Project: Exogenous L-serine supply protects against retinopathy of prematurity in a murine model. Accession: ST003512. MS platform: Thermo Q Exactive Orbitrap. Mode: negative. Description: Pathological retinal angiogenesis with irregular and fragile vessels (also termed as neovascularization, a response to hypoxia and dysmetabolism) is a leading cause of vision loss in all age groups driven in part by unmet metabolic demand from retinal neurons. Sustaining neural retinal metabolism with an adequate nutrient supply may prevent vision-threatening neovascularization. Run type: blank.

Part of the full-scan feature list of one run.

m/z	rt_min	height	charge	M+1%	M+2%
496.7938	12.64	1.1e4	-	-	-
434.8124	12.64	1.1e4	-	-	-
362.0498	12.64	9.8e3	-	-	-
179.0183	12.64	8.6e3	-	-	-
376.8347	12.64	8.1e3	-	-	-
376.8426	12.64	7.5e3	-	-	-
298.8652	12.64	6.7e3	-	-	-
238.9058	12.64	6.2e3	-	-	-
198.9166	12.66	2.9e4	-	-	-
316.8758	12.66	2.1e4	-	-	-
372.8343	12.66	7.7e3	-	-	-
232.8921	12.66	7.3e3	-	-	-
84.4541	12.66	6.7e3	-	-	-
354.8717	12.66	6.4e3	-	-	-
276.8942	12.68	3.8e4	-	-	-
78.9449	12.68	2.3e4	-	-	-
254.8744	12.68	7.3e3	-	-	-
232.9012	12.71	1.4e4	-	-	-
352.8487	12.71	9.7e3	-	-	-
236.9167	12.71	8.3e3	-	-	-
254.9272	12.71	8.1e3	-	-	-
183.0103	12.71	7.7e3	-	-	-
108.0410	12.71	6.6e3	-	-	-
306.9159	12.71	6.5e3	-	-	-
185.9010	12.71	6.4e3	-	-	-
353.2146	12.71	5.8e3	-	-	-
179.8908	12.71	5.8e3	-	-	-
473.1058	12.71	5.6e3	-	-	-
195.9045	12.73	2.3e4	-	-	-
192.9101	12.73	9.1e3	-	-	-
214.8817	12.73	7.7e3	-	-	-
104.0339	12.73	7.2e3	-	-	-
194.8992	12.73	5.4e3	-	-	-
176.9423	12.75	2.8e4	-	-	-
228.9199	12.75	2.7e4	-	-	-
292.8682	12.75	6.0e3	-	-	-
166.0213	12.75	5.7e3	-	-	-
78.9453	12.77	1.6e4	-	-	-
337.0337	12.77	7.7e3	-	-	-
186.9636	12.77	7.4e3	-	-	-
